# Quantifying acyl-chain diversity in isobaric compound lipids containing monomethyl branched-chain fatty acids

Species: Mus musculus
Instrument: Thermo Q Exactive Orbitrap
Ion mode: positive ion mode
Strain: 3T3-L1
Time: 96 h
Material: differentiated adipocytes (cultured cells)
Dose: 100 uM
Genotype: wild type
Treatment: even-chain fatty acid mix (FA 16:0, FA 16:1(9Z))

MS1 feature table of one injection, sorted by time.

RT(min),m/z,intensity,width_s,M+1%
23.87,799.621,2.2e6,9,51
23.87,918.753,1.3e6,10,69
23.87,859.678,8.4e5,6,51
23.87,505.424,6.2e5,6,-
23.87,509.456,5.3e5,5,37
23.87,1492.272,5.2e5,4,55
23.87,885.693,4.7e5,6,-
23.87,913.802,4.5e5,15,-
23.87,467.409,4.1e5,6,-
23.87,756.688,3.9e5,9,-
23.88,796.737,9.3e5,12,44
23.88,773.605,6.8e5,10,59
23.88,783.721,4.8e5,12,-
23.93,731.615,9.6e5,8,49
23.93,453.393,5.5e5,9,36
23.94,492.404,4.0e6,195,36
23.94,406.252,1.9e6,126,-
23.94,914.816,9.6e5,6,52
23.96,835.678,4.1e6,7,59
23.96,413.266,2.5e6,10,28
23.96,851.653,6.4e5,7,53
23.96,863.651,4.1e5,15,-
23.97,938.817,1.3e6,7,64
23.97,910.786,1.2e6,6,52
23.97,924.800,1.1e6,6,79
23.97,889.666,1.1e6,5,57
23.97,898.783,9.9e5,11,47
23.97,922.780,9.4e5,6,59
23.97,901.805,7.9e5,12,-
23.97,950.817,4.4e5,6,-
23.97,936.802,3.8e5,6,-
23.98,899.709,1.9e6,7,72
23.98,209.081,1.1e6,238,-
23.98,952.832,9.5e5,6,61
23.98,407.255,7.4e5,32,-
23.98,912.800,7.2e5,15,-
23.98,563.502,4.6e5,15,-
23.98,682.597,4.2e5,3,-
24.00,741.680,5.5e5,6,39
24.00,769.707,4.1e5,10,-
24.01,884.771,6.7e5,11,-
24.01,964.830,4.6e5,6,62
24.03,911.705,5.1e5,3,-
24.04,885.692,1.1e6,4,-
24.07,854.726,2.5e6,7,-
24.07,204.807,6.7e5,5,-
24.08,204.679,2.0e6,8,-
24.08,204.930,1.0e6,9,-
24.08,237.221,8.6e5,11,-
24.08,219.210,7.1e5,9,-
24.11,311.257,1.7e6,6,-
24.11,1594.396,1.2e6,6,-
24.11,663.453,1.2e6,11,-
24.11,561.487,6.6e5,9,-
24.13,495.440,4.3e6,7,29
24.13,575.502,2.0e6,8,-
24.13,803.699,1.3e6,9,-
24.14,1598.351,2.9e6,12,118
24.14,533.456,1.2e6,6,-
24.16,813.636,2.3e6,14,-
24.16,775.680,1.9e6,9,-
24.16,776.685,1.7e6,8,-
24.17,507.440,8.8e5,8,-
24.18,493.424,3.4e6,9,28
24.18,823.756,3.1e6,9,48
24.18,1572.335,2.2e6,8,112
24.18,880.793,1.4e6,6,-
24.18,523.472,1.2e6,8,-
24.20,573.487,1.7e6,9,-
24.20,835.677,6.4e5,12,-
24.20,371.100,5.9e5,10,-
24.21,772.650,2.8e6,8,31
24.21,873.693,1.6e6,8,70
24.21,814.640,1.4e6,11,-
24.21,1546.318,1.0e6,7,141
24.21,787.621,7.6e5,6,-
24.21,1650.380,6.8e5,8,-
24.21,746.633,4.5e5,7,-
24.23,854.778,6.4e5,5,-
24.23,433.330,5.7e5,3,-
24.23,827.711,4.6e5,8,-
24.24,810.753,2.1e6,7,47
24.24,467.409,1.5e6,7,-
24.24,574.491,8.1e5,7,-
24.24,797.739,6.6e5,5,-
24.25,915.819,3.0e6,12,-
24.25,900.800,2.9e6,12,74
24.25,928.831,2.6e6,10,65
24.25,886.787,2.3e6,11,60
24.25,865.666,1.4e6,9,-
24.25,745.629,9.1e5,7,-
24.25,551.502,7.1e5,11,-
24.25,867.669,4.2e5,8,-
24.28,492.404,3.7e6,12,33
24.28,944.766,6.6e5,5,68
24.30,908.769,3.4e6,9,67
24.30,790.691,1.9e6,3,-
24.30,450.357,1.9e6,10,33
24.30,465.376,1.5e6,12,20
24.30,764.675,1.1e6,5,-
24.30,926.816,8.1e5,9,75
24.30,577.518,7.9e5,7,54
24.30,866.673,7.3e5,8,-
24.30,1651.384,7.2e5,8,-
24.30,448.350,6.7e5,9,-
24.30,545.456,6.5e5,8,49
24.30,760.583,4.5e5,3,-
24.30,970.785,4.0e5,4,-
24.31,436.341,2.9e6,11,31
24.31,887.710,2.3e6,5,61
24.31,861.693,1.9e6,6,67
24.31,413.265,1.1e6,8,37
24.31,866.777,7.3e5,7,63
24.31,940.831,6.5e5,7,69
24.31,912.799,5.8e5,5,68
24.31,913.725,5.4e5,5,-
24.31,786.665,5.0e5,4,-
24.31,435.321,4.3e5,9,-
24.31,764.574,4.1e5,10,-
24.34,419.315,7.7e5,33,-
24.35,925.723,1.8e6,6,54
24.35,1639.383,7.4e5,4,-
24.35,1612.366,5.2e5,3,98
24.35,756.697,4.4e5,4,-
24.35,954.842,4.0e5,5,-
24.37,261.148,4.9e5,32,-
24.38,1652.400,1.6e6,5,125
24.38,880.712,1.3e6,5,-
24.38,864.694,7.8e5,5,-
24.40,853.664,2.5e6,6,86
24.40,208.183,8.6e5,7,-
24.40,208.434,4.8e5,9,-
24.41,1626.379,3.1e6,6,117
24.41,815.709,2.3e6,5,-
24.41,576.506,7.7e5,12,-
24.42,790.692,2.0e6,8,46
24.42,832.631,1.7e6,7,-
24.44,1596.413,1.3e6,4,-
24.44,201.930,7.3e5,8,-
24.44,829.652,6.6e5,11,-
24.45,201.679,1.4e6,8,-
24.47,1600.366,3.7e6,10,103
24.47,789.698,2.2e6,8,-
24.47,237.220,4.2e5,8,-
24.50,507.440,3.2e6,9,35
24.50,1574.348,2.3e6,8,111
24.50,519.439,4.0e5,9,-
24.51,827.654,3.1e6,13,66
24.51,563.499,1.5e6,14,-
24.51,1549.339,8.2e5,5,-
24.52,824.770,2.4e6,7,54
24.52,900.803,1.5e6,9,51
24.52,759.646,1.1e6,8,-
24.52,495.440,8.5e5,8,-
24.54,849.695,4.0e6,6,58
24.54,883.758,3.8e6,9,-
24.54,928.830,2.3e6,12,54
24.54,537.488,1.7e6,5,47
24.54,801.639,1.5e6,8,47
24.54,824.684,1.4e6,3,-
24.54,760.582,1.1e6,5,-
24.54,481.424,8.3e5,7,41
24.54,946.782,8.2e5,6,-
24.54,573.486,7.6e5,12,-
24.54,887.711,5.8e5,5,82
24.54,868.793,5.7e5,5,-
24.54,1652.395,5.3e5,5,-
24.55,914.814,2.1e6,12,56
24.55,480.395,5.2e5,10,-
24.57,856.739,3.5e6,8,-
24.57,811.755,4.7e5,4,-
24.60,927.741,9.3e5,7,83
24.61,280.162,1.1e6,14,-
24.61,942.843,9.0e5,12,68
24.62,413.265,1.2e6,8,35
24.62,493.408,1.0e6,12,30
24.62,764.675,8.5e5,4,-
24.62,917.700,8.1e5,5,55
24.62,864.762,8.0e5,7,58
24.62,764.574,6.9e5,9,-
24.62,750.557,5.5e5,8,-
24.64,436.341,2.9e6,10,-
24.64,450.357,1.8e6,9,32
24.64,799.678,1.6e6,5,58
24.64,966.847,1.4e6,8,96
24.64,912.799,1.3e6,8,60
24.64,952.831,1.1e6,5,73
24.64,891.684,9.3e5,5,63
24.64,980.862,9.2e5,6,77
24.64,938.815,7.8e5,6,68
24.64,889.726,4.5e5,6,-
24.65,940.832,2.0e6,7,66
24.65,926.816,1.7e6,6,59
24.65,954.844,1.6e6,6,59
24.65,770.711,6.4e5,5,-
24.65,1640.393,4.7e5,4,-
24.65,1704.423,3.8e5,4,-
24.67,934.786,1.6e6,6,88
24.67,448.349,5.4e5,12,-
24.67,1666.410,4.0e5,3,-
24.70,867.681,3.6e6,6,73
24.70,1680.429,3.6e6,3,134
24.70,887.783,2.2e6,8,-
24.71,847.688,4.2e6,8,-
24.72,829.726,3.7e6,7,59
24.72,561.487,2.6e6,9,-
24.74,1654.414,2.5e6,8,109
24.74,211.687,1.7e6,9,-
24.74,211.938,9.7e5,7,-
24.77,804.715,3.6e6,8,-
24.77,1649.456,1.8e6,6,96
24.77,311.257,9.3e5,14,-
24.77,205.311,7.7e5,7,-
24.78,1628.395,3.5e6,13,128
24.78,205.183,2.8e6,9,-
24.78,219.210,7.1e5,5,-
24.79,237.221,1.6e6,7,-
24.79,205.434,1.4e6,9,-
24.81,1623.439,4.2e6,7,89
24.81,805.716,2.3e6,8,-
24.82,803.710,4.1e6,8,-
24.82,841.667,3.6e6,14,61
24.82,1597.427,2.7e6,5,128
24.82,205.685,4.9e5,9,-
24.85,882.811,1.8e6,5,-
24.86,495.440,3.3e6,8,41
24.86,794.784,2.7e6,6,-
24.86,578.522,1.3e6,7,-
24.88,1602.381,2.4e6,10,142
24.88,815.653,1.4e6,8,-
24.89,838.782,4.2e6,8,50
24.89,852.797,3.1e6,11,42
24.89,942.848,2.2e6,14,-
24.89,573.487,1.8e6,9,-
24.89,825.773,1.2e6,5,-
24.91,551.502,3.5e6,5,48
24.91,844.736,2.9e6,3,-
24.91,790.693,2.7e6,3,-
24.91,758.567,1.9e6,4,-
24.91,746.565,1.7e6,3,-
24.91,565.566,1.7e6,4,-
24.91,767.696,1.6e6,4,-
24.91,1576.368,1.3e6,7,124
24.91,1631.406,8.1e5,4,-
24.92,773.664,1.1e6,9,-
24.94,847.841,1.1e6,6,-
24.94,847.688,8.6e5,4,-
24.94,937.803,7.8e5,7,-
24.94,854.717,7.8e5,8,-
24.94,1643.415,7.2e5,7,-
24.94,519.441,6.8e5,7,-
24.94,1681.431,6.1e5,8,-
24.94,1616.396,5.2e5,8,96
24.95,867.682,1.7e6,8,54
24.95,943.849,1.3e6,12,-
24.95,915.741,1.1e6,7,-
24.95,776.712,8.7e5,6,-
24.96,450.357,1.4e6,9,-
24.96,915.820,7.0e5,7,-
24.96,893.699,4.2e5,5,-
24.98,936.801,1.1e6,8,-
24.98,1642.411,6.0e5,6,-
24.98,880.775,5.1e5,4,-
24.98,678.476,4.4e5,5,-
24.98,433.331,3.9e5,7,-
24.99,889.726,2.1e6,7,78
24.99,209.080,9.3e5,14,-
24.99,916.744,9.1e5,5,-
24.99,413.265,8.7e5,6,-
24.99,1669.429,6.2e5,6,-
24.99,938.808,5.0e5,4,-
24.99,764.675,4.7e5,6,-
24.99,815.699,4.3e5,4,-
25.01,464.373,4.1e6,10,36
25.01,948.801,3.3e6,8,70
25.01,492.404,2.9e6,10,37
25.01,436.341,2.1e6,11,30
25.01,928.833,1.3e6,11,69
25.01,956.864,1.1e6,12,53
25.01,914.817,9.5e5,9,-
25.01,954.848,9.2e5,7,83
25.01,968.860,8.5e5,8,63
25.02,863.710,1.0e6,5,60
25.02,1695.447,7.1e5,4,-
25.02,854.758,6.6e5,6,-
25.02,940.828,6.3e5,7,-
25.02,451.360,4.7e5,8,-
25.04,927.740,1.5e6,5,71
25.04,1708.458,1.4e6,4,106
25.05,881.697,2.2e6,7,54
25.05,215.191,5.3e5,6,-
25.06,843.740,8.1e5,8,-
25.08,1682.446,2.1e6,6,114
25.09,1656.428,3.6e6,5,148
25.09,817.728,3.3e6,8,-
25.09,925.802,2.5e6,8,-
25.09,1651.473,1.7e6,6,109
25.09,804.742,1.5e6,9,50
25.09,371.100,5.3e5,30,-
25.11,208.687,1.6e6,8,20
25.11,867.764,1.6e6,6,-
25.11,901.724,1.1e6,6,-
25.11,521.492,5.4e5,5,-
25.12,866.759,1.8e6,6,-
25.12,533.492,1.2e6,7,-
25.12,700.625,9.3e5,8,-
25.12,208.938,8.8e5,8,-
25.13,1626.460,2.1e6,8,-
25.16,832.737,4.1e6,3,67
25.16,760.584,3.5e6,7,-
25.16,732.553,2.9e6,5,-
25.16,663.454,1.8e6,6,-
25.16,766.692,1.8e6,4,-
25.16,768.707,1.6e6,5,-
25.16,791.712,1.5e6,7,-
25.16,683.599,8.9e5,8,-
25.16,202.434,7.9e5,8,-
25.18,1630.413,2.9e6,11,126
25.18,1599.439,2.4e6,6,124
25.18,1627.461,1.9e6,7,-
25.18,1625.456,1.8e6,7,-
25.18,830.672,1.6e6,10,-
25.18,202.183,1.4e6,8,-
25.19,522.459,6.4e5,8,-
25.20,261.148,6.0e5,5,-
25.22,1604.400,2.9e6,9,134
25.22,1578.382,1.3e6,7,109
25.22,956.863,1.0e6,8,-
25.23,839.789,2.9e6,7,36
25.23,829.666,2.7e6,9,-
25.23,877.726,2.3e6,15,49
25.23,851.710,1.5e6,6,-
25.23,867.730,8.7e5,9,-
25.23,313.273,6.9e5,8,-
25.25,787.676,2.7e6,9,66
25.25,778.728,1.3e6,13,70
25.25,803.654,6.2e5,5,-
25.26,481.461,5.0e5,7,-
25.26,893.799,4.3e5,5,-
25.28,752.712,8.9e5,7,-
25.28,507.477,8.8e5,12,-
25.28,535.506,6.9e5,6,-
25.29,950.815,2.6e6,8,59
25.29,891.739,1.1e6,11,65
25.29,790.727,1.1e6,9,-
25.29,764.711,5.3e5,8,-
25.29,452.321,4.1e5,7,-
25.29,1619.415,4.0e5,6,-
25.30,912.800,3.2e6,18,-
25.30,492.404,2.8e6,10,41
25.30,447.346,1.3e6,13,-
25.30,994.879,5.0e5,5,-
25.30,881.696,4.5e5,5,-
25.32,464.373,4.1e6,10,32
25.32,436.341,2.5e6,10,26
25.32,929.756,1.8e6,8,66
25.32,209.080,8.3e5,17,-
25.32,1671.443,5.4e5,3,-
25.32,1644.425,4.9e5,7,107
25.33,903.741,3.8e6,8,70
25.33,828.712,2.1e6,6,-
25.33,450.357,1.3e6,9,-
25.33,822.672,7.3e5,3,74
25.33,407.255,7.2e5,21,-
25.33,843.684,6.9e5,5,52
25.33,413.265,6.7e5,9,-
25.33,908.852,6.3e5,5,-
25.33,1696.456,4.5e5,6,85
25.33,866.775,3.8e5,3,-
25.35,806.722,3.9e6,4,61
25.35,792.707,3.4e6,4,-
25.35,479.392,2.6e6,11,24
25.35,551.503,2.0e6,10,-
25.35,280.162,9.2e5,19,-
25.35,983.880,7.0e5,3,-
25.35,804.707,6.7e5,4,-
25.35,733.557,6.4e5,3,-
25.35,764.572,6.0e5,9,-
25.35,826.698,6.0e5,8,-
25.36,868.775,2.1e6,6,60
25.36,968.862,1.5e6,7,66
25.36,942.848,1.4e6,15,54
25.36,760.585,1.4e6,9,-
25.36,954.848,9.1e5,5,73
25.36,940.829,6.2e5,7,-
25.36,565.566,4.3e5,7,-
25.38,895.713,3.1e6,5,58
25.38,1736.493,2.3e6,3,136
25.38,914.812,1.6e6,10,-
25.38,906.791,1.1e6,6,56
25.38,399.346,4.3e5,6,-
25.39,915.816,1.6e6,7,-
25.39,857.758,1.4e6,6,-
25.39,218.695,8.2e5,7,-
25.40,1710.474,2.3e6,4,130
25.40,936.801,1.0e6,7,-
25.40,875.673,8.9e5,5,-
25.40,218.946,4.4e5,5,-
25.42,1705.520,1.3e6,4,80
25.42,589.518,1.2e6,8,-
